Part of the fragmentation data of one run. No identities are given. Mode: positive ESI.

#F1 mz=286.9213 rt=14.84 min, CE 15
MAJOR, > 10 %	149.9106 151.0507 192.8733 209.8749 210.8745 227.8859
MINOR, ≤ 10 %	111.8935 125.8740 132.9038 162.8749 172.0622 194.9375 201.8699 211.8622 211.8686 211.8796 229.8722 229.8834 245.8952 245.9013 251.8980 259.8947

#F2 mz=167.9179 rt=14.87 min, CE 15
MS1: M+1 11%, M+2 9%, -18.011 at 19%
MAJOR, > 10 %	103.2440 119.3027 123.9882 133.0147 144.3761 148.5859

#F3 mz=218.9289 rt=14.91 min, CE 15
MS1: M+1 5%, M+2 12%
MAJOR, > 10 %	115.0543 116.9103 118.9210 128.0639 132.9047 133.9133 134.9206 136.9325 138.9382 138.9835 143.0744 150.9170 151.9238 159.9552 160.8867 203.0827

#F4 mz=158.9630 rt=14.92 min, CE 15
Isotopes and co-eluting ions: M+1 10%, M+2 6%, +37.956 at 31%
MAJOR, > 10 %	125.6313

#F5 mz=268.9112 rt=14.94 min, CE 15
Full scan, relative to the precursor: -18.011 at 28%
MAJOR, > 10 %	118.8634 120.9287 128.0842 133.9160 139.8633 145.9809 149.9094 150.9139 151.9272 159.0846 166.9341 180.8596 185.8847 190.8873 192.8751 195.0898 197.0302 198.9352 210.8799 228.8920 251.1891 252.9049

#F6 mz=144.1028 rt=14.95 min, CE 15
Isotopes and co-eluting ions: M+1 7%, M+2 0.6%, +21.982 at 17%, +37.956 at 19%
MAJOR, > 10 %	144.1020 144.1530

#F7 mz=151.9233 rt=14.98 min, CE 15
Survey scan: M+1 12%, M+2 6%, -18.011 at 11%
MAJOR, > 10 %	106.0735 112.3911 113.9658 122.5469

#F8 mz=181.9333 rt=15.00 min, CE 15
MAJOR, > 10 %	109.0778 110.8788 110.9718 111.9319 114.8806 124.0003 124.0952 125.1431 129.0406 138.0708 138.9630 149.1680 155.9922 161.9404 169.8315 171.9470 178.1616 179.0052 179.1651

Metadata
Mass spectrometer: Waters SYNAPT G2-S
